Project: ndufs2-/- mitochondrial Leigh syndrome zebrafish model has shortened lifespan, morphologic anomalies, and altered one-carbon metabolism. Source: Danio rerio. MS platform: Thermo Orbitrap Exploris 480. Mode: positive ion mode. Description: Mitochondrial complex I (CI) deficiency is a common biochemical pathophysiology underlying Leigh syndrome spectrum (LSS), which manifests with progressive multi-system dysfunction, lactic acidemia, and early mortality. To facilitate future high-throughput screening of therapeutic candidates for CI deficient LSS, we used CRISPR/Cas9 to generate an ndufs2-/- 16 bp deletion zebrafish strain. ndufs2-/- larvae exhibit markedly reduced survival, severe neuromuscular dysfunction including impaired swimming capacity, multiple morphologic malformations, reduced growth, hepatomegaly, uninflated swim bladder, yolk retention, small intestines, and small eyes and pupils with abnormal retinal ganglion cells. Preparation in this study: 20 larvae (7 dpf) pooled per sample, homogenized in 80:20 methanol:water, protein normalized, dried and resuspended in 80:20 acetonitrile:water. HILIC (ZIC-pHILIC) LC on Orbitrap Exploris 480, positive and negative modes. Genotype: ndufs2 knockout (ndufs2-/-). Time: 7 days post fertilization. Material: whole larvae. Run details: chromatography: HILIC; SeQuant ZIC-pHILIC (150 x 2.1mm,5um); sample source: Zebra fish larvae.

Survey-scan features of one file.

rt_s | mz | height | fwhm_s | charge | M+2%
262 | 760.564 | 2.2e5 | 43 | - | -
262 | 224.078 | 1.1e5 | 37 | - | -
266 | 786.603 | 1.3e6 | 6 | - | -
266 | 296.100 | 1.0e6 | 6 | - | -
268 | 124.087 | 3.8e5 | 16 | - | -
269 | 247.167 | 1.6e6 | 112 | - | -
269 | 143.118 | 2.6e5 | 73 | - | -
269 | 174.077 | 1.8e5 | 49 | - | -
269 | 160.902 | 8.8e4 | 9 | - | -
270 | 758.224 | 9.6e4 | 41 | - | -
272 | 244.155 | 1.7e6 | 22 | 1 | -
272 | 266.139 | 1.5e6 | 14 | 1 | -
272 | 148.043 | 8.7e4 | 16 | - | -
273 | 288.181 | 4.4e5 | 20 | - | -
275 | 218.068 | 1.3e6 | 6 | - | -
275 | 172.120 | 2.8e5 | 19 | - | -
275 | 761.305 | 2.2e5 | 33 | 1 | -
275 | 101.108 | 1.4e5 | 36 | - | -
275 | 221.096 | 1.1e5 | 24 | - | -
275 | 657.138 | 9.8e4 | 7 | - | -
275 | 489.119 | 8.4e4 | 20 | - | -
276 | 138.055 | 9.6e5 | 6 | - | -
276 | 1077.662 | 1.7e5 | 9 | - | -
276 | 203.140 | 1.7e5 | 14 | - | -
276 | 278.081 | 1.4e5 | 21 | - | -
276 | 760.610 | 1.4e5 | 13 | - | -
276 | 170.132 | 1.1e5 | 11 | - | -
276 | 982.545 | 9.0e4 | 11 | - | -
276 | 341.067 | 8.4e4 | 7 | - | -
278 | 592.194 | 5.7e5 | 6 | - | -
278 | 260.129 | 3.2e5 | 21 | - | -
278 | 164.092 | 1.9e5 | 31 | - | -
278 | 180.102 | 1.0e5 | 24 | - | -
278 | 869.312 | 9.4e4 | 11 | - | -
278 | 199.040 | 8.3e4 | 13 | - | -
279 | 212.096 | 1.8e6 | 11 | - | -
279 | 111.092 | 6.7e5 | 110 | - | -
279 | 296.094 | 6.2e5 | 6 | - | -
279 | 296.104 | 4.2e5 | 6 | - | -
279 | 278.084 | 3.9e5 | 9 | - | -
279 | 275.111 | 2.5e5 | 23 | - | -
279 | 171.126 | 1.9e5 | 26 | - | -
279 | 290.197 | 1.6e5 | 20 | - | -
279 | 685.204 | 1.1e5 | 26 | - | -
280 | 614.177 | 1.1e6 | 7 | - | -
280 | 236.074 | 1.1e6 | 16 | - | -
280 | 236.073 | 3.5e5 | 13 | - | -
280 | 236.069 | 2.6e5 | 20 | - | -
280 | 190.108 | 1.3e5 | 13 | - | -
280 | 230.141 | 1.1e5 | 10 | - | -
280 | 278.076 | 1.1e5 | 17 | - | -
280 | 200.184 | 1.0e5 | 112 | - | -
280 | 130.087 | 9.4e4 | 19 | - | -
282 | 318.086 | 5.3e5 | 13 | - | -
282 | 318.076 | 2.0e5 | 24 | - | -
282 | 417.174 | 1.8e5 | 23 | - | -
282 | 270.155 | 9.6e4 | 13 | - | -
283 | 236.075 | 1.7e6 | 16 | - | -
283 | 195.099 | 8.3e5 | 4 | - | -
283 | 278.084 | 6.8e5 | 13 | - | -
283 | 613.161 | 3.2e5 | 18 | 1 | -
283 | 207.076 | 2.9e5 | 17 | - | -
283 | 195.065 | 1.8e5 | 20 | - | -
283 | 296.111 | 1.4e5 | 17 | - | -
283 | 378.090 | 1.3e5 | 29 | - | -
283 | 291.085 | 1.2e5 | 20 | - | -
283 | 946.223 | 1.2e5 | 23 | - | -
283 | 217.083 | 9.0e4 | 59 | - | -
285 | 279.086 | 1.4e6 | 18 | - | -
285 | 210.063 | 4.9e5 | 18 | - | -
285 | 180.052 | 2.5e5 | 18 | - | -
285 | 233.150 | 2.4e5 | 16 | - | -
285 | 318.077 | 1.9e5 | 13 | - | -
285 | 193.060 | 1.9e5 | 16 | - | -
285 | 126.067 | 1.8e5 | 23 | - | -
285 | 192.052 | 1.7e5 | 17 | - | -
285 | 219.065 | 1.5e5 | 14 | - | -
285 | 311.147 | 1.3e5 | 18 | - | -
285 | 180.088 | 1.2e5 | 16 | - | -
286 | 210.134 | 1.7e6 | 17 | 1 | -
286 | 254.089 | 1.6e6 | 20 | 1 | -
286 | 313.126 | 1.2e6 | 18 | 1 | -
286 | 209.081 | 1.9e5 | 17 | - | -
286 | 121.040 | 1.3e5 | 16 | - | -
286 | 167.057 | 9.5e4 | 13 | - | -
288 | 629.148 | 1.1e6 | 21 | 1 | -
288 | 335.053 | 2.8e5 | 26 | - | -
288 | 541.266 | 2.1e5 | 10 | - | -
288 | 534.189 | 2.0e5 | 10 | - | -
288 | 197.001 | 1.7e5 | 50 | - | -
288 | 1181.377 | 1.5e5 | 11 | - | -
288 | 213.124 | 8.8e4 | 57 | - | -
288 | 740.524 | 8.4e4 | 10 | - | -
289 | 196.109 | 1.1e6 | 18 | 1 | -
289 | 224.126 | 4.7e5 | 16 | - | -
289 | 236.087 | 2.9e5 | 13 | - | -
289 | 268.133 | 2.5e5 | 27 | - | -
289 | 636.159 | 2.1e5 | 27 | - | -
289 | 178.073 | 1.2e5 | 14 | - | -
289 | 553.140 | 1.0e5 | 21 | - | -
